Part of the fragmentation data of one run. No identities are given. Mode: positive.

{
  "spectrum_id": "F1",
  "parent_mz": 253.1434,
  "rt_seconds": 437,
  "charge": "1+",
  "mz": [121.1015,253.1420,175.1117,195.1017,193.1225,221.1171,147.1169,133.1013,107.0860,119.0859,161.0963,235.1322,203.1068,165.1276],
  "abundance": [1.000,0.806,0.694,0.535,0.524,0.518,0.487,0.366,0.364,0.262,0.255,0.243,0.238,0.228]
}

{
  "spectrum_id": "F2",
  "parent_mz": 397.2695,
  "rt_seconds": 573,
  "mz": [397.2702,379.3143,379.2599,361.2492,145.0430,230.1911,248.2008,98.0970,115.0395,265.2279,208.1699,321.3274,95.0497,105.0707],
  "abundance": [1.000,0.720,0.487,0.064,0.060,0.041,0.035,0.030,0.023,0.023,0.019,0.019,0.019,0.016]
}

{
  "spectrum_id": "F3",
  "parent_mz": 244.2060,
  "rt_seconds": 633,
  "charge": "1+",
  "mz": [244.2054,220.8631,226.2528,226.2162,85.1013,95.0862,226.1797,199.1112,201.1270,172.1119],
  "abundance": [1.000,0.016,0.015,0.012,0.010,0.010,0.009,0.009,0.008,0.007]
}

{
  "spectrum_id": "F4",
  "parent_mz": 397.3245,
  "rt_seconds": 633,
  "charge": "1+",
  "mz": [379.3141,397.3247,145.0428,321.3267,95.0164],
  "abundance": [1.000,0.991,0.223,0.054,0.040]
}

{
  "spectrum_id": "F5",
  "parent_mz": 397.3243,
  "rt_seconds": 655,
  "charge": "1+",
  "mz": [379.3140,145.0428,397.3246,95.0164,321.3264],
  "abundance": [1.000,0.535,0.531,0.060,0.039]
}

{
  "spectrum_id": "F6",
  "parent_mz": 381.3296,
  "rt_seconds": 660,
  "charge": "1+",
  "mz": [381.3297,145.0429,129.0480,363.3190,365.2985,347.2879,131.0273,113.0169,147.0223,95.0164,345.2731],
  "abundance": [1.000,0.177,0.150,0.073,0.039,0.026,0.023,0.015,0.011,0.008,0.006]
}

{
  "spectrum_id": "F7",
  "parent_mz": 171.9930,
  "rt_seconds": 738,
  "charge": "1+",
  "mz": [148.9772,171.9931,130.9661],
  "abundance": [1.000,0.261,0.041]
}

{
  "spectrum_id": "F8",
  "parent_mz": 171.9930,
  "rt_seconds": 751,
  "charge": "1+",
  "mz": [148.9772,171.9931,130.9662],
  "abundance": [1.000,0.260,0.037]
}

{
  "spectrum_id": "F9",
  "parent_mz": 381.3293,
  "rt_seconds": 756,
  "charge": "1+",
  "mz": [381.3297,145.0429,129.0481,363.3192,365.2985,347.2881,131.0275,113.0172,147.0223,95.0162,345.2725],
  "abundance": [1.000,0.173,0.167,0.078,0.039,0.025,0.022,0.017,0.015,0.008,0.005]
}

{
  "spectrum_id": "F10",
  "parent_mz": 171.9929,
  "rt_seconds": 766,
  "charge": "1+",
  "mz": [148.9771,171.9931,130.9663],
  "abundance": [1.000,0.267,0.028]
}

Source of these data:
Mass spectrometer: Q Exactive
Study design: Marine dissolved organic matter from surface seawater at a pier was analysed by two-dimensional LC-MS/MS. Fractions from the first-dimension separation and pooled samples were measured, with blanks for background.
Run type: pooled QC
Method: basic mobile phase
Project: 2D-DOM I
Keywords: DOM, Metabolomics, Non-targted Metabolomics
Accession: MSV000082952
